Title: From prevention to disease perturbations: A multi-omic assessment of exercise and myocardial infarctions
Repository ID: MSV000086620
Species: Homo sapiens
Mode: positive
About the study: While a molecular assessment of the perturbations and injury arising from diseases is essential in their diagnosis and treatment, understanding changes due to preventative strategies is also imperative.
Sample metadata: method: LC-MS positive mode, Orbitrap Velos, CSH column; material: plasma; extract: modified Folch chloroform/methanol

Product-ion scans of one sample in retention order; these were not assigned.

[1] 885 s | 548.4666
#m/z (Th)|Relative
530.4568|0.08
492.4163|0.12
394.4426|0.01
354.3752|0.02
305.1929|0.09
288.2812|0.02
270.2852|1.00
219.1733|0.19

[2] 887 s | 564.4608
#m/z (Th)|Relative
547.2730|0.03
546.3900|0.28
536.3824|0.04
509.0065|0.02
508.3708|0.77
507.3545|0.11
490.3980|0.01
450.3702|0.02
382.2340|0.02
321.1350|0.02
288.2925|0.02
270.2628|1.00
265.1153|0.11
237.0804|0.04
221.1026|0.01

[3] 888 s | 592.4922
#m/z (Th)|Relative
575.4966|0.11
574.5323|1.00
536.4226|0.02
382.2641|0.10
322.2573|0.03
321.2769|0.65
299.2954|0.13
265.2965|0.05

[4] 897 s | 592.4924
#m/z (Th)|Relative
575.4814|0.05
574.4774|0.42
382.2558|0.04
322.1620|0.01
321.2034|0.25
316.3250|0.01
299.3188|0.04
298.3251|1.00
265.1484|0.02

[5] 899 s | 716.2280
#m/z (Th)|Relative
429.0880|0.15
415.0365|0.03
400.9870|0.02
371.1010|0.05
359.0280|0.24
355.0697|1.00
341.0174|0.55
311.0980|0.03
299.0614|0.10
297.0834|0.02
285.0093|0.17
281.0509|0.30
266.9986|0.19
237.0791|0.63
225.0427|0.07
223.0636|0.13
221.0842|0.06
207.0322|0.05
184.0734|0.02
163.0602|0.03
149.0446|0.09
147.0654|0.05

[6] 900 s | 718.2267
#m/z (Th)|Relative
431.0876|0.20
361.0252|0.19
359.0282|0.19
357.0673|1.00
356.0705|0.49
355.0699|0.85
343.0156|0.51
342.0176|0.27
341.0173|0.45
285.0097|0.21
283.0479|0.20
282.0517|0.12
281.0510|0.30
268.9951|0.10
267.9998|0.11
266.9986|0.18
239.0757|0.23
238.0800|0.21
237.0791|0.82
223.0640|0.16
184.0728|0.15
149.0445|0.15

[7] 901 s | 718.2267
#m/z (Th)|Relative
683.1743|0.68
669.1342|1.00
667.9363|0.10
653.1282|0.14
521.1597|0.06
447.0929|0.35
446.1210|0.15
445.0814|0.19
431.0665|0.94
430.0983|0.34
429.0839|0.44
373.1220|0.18
372.1179|0.09
371.0809|0.15
357.0594|0.17
356.1284|0.10
355.0568|0.13
299.0759|0.04
297.0334|0.05
283.0611|0.04
281.0091|0.05
223.0443|0.03

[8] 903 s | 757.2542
#m/z (Th)|Relative
743.1373|0.37
740.7216|0.14
739.6599|0.71
729.5480|0.19
721.6009|0.23
720.6171|0.13
704.7033|0.18
701.1096|0.25
699.4078|0.58
698.4637|1.00
697.3015|0.95
696.2001|0.29
672.4662|0.28
666.5377|0.14
656.0416|0.21
639.4987|0.14
634.3040|0.13
611.2885|0.15
559.4017|0.15
506.1364|0.15
298.8444|0.15
184.0611|0.67

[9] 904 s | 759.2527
#m/z (Th)|Relative
741.4916|0.35
740.7078|0.12
727.3660|0.16
723.3173|0.24
701.5920|0.16
700.5246|1.00
699.5076|0.34
698.8624|0.11
697.6439|0.19
673.6398|0.20
662.1349|0.12
661.1114|0.12
618.4107|0.17
617.3027|0.25
521.3252|0.17
520.3429|0.51
504.2036|0.25
502.9379|0.24
496.1472|0.29
476.7898|0.11
281.0959|0.35
184.1578|0.71

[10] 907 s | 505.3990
#m/z (Th)|Relative
496.9141|1.00
496.2176|0.12
490.0797|0.11
489.1431|0.12
488.4292|0.10
487.5116|0.65
486.4976|0.20
485.4114|0.08
480.8156|0.10
463.2678|0.08
461.4688|0.10
451.3446|0.07
447.0201|0.13
445.0766|0.13
443.2577|0.08
420.1256|0.12
299.9992|0.07
283.0838|0.15
282.0998|0.09
281.1324|0.16
267.2523|0.09
263.2845|0.07

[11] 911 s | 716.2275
#m/z (Th)|Relative
676.4534|0.03
657.2490|0.04
650.8480|0.03
565.0840|0.03
429.0886|0.15
371.1042|0.04
359.0291|0.25
355.0698|1.00
341.0173|0.56
299.0617|0.11
285.0089|0.18
281.0507|0.30
266.9985|0.16
237.0792|0.63
225.0414|0.05
223.0630|0.13
221.0833|0.04
207.0321|0.05
184.0732|0.28
149.0448|0.12
149.0131|0.03
147.0658|0.05

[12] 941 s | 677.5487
#m/z (Th)|Relative
186.0776|0.12
185.0768|0.28
184.0734|1.00
124.9998|0.02
